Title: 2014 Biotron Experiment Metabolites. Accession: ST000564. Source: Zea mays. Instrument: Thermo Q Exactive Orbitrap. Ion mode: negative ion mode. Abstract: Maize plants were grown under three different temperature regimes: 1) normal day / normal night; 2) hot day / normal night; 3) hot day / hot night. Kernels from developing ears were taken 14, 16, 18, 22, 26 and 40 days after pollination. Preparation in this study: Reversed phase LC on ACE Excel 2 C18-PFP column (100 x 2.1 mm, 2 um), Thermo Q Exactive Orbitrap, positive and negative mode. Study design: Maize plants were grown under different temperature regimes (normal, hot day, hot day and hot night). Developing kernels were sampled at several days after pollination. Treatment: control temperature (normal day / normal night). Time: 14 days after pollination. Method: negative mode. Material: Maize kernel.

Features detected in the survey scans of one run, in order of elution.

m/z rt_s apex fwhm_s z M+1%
89.0240 494 2.1e5 4 - -
448.1091 494 2.1e5 5 1 23
402.1034 494 1.7e5 4 1 17
470.0917 494 1.2e5 4 1 19
518.0892 494 7.6e4 5 - -
355.1035 494 8.6e4 5 - -
148.9495 494 4.6e4 22 - -
226.9661 495 2.7e5 71 - -
446.9053 495 7.8e4 23 - -
421.1351 495 7.1e4 4 1 20
112.9723 495 6.8e4 16 - -
159.9790 495 8.7e4 57 - -
306.9191 495 7.3e4 6 - -
547.1660 495 6.6e4 6 1 32
164.9473 495 8.9e4 7 - -
294.9531 496 8.9e4 41 1 22
75.0081 496 1.3e5 3 - -
521.0894 496 9.7e4 4 - -
246.0981 496 6.9e4 4 - -
205.0495 496 5.4e4 4 - -
515.0729 496 4.8e4 5 - -
421.0901 496 1.6e5 5 1 23
499.1078 497 3.7e5 5 1 22
375.1274 497 1.7e5 5 1 19
364.1034 497 6.3e4 4 - -
492.0535 497 6.0e4 5 - -
443.1143 497 5.3e4 3 - -
638.0272 497 5.1e4 5 - -
644.0427 497 5.0e4 6 - -
408.0694 497 3.7e5 5 1 19
745.1952 497 2.1e5 3 1 33
502.0515 497 1.9e5 5 - -
164.0351 497 1.6e5 5 - -
470.0705 497 1.5e5 5 1 16
767.1759 497 1.3e5 3 1 44
570.0395 497 1.2e5 5 1 20
835.1630 497 5.0e4 3 1 50
192.0300 497 4.5e4 4 - -
841.2506 498 2.8e5 3 1 40
909.2397 498 1.6e5 4 1 60
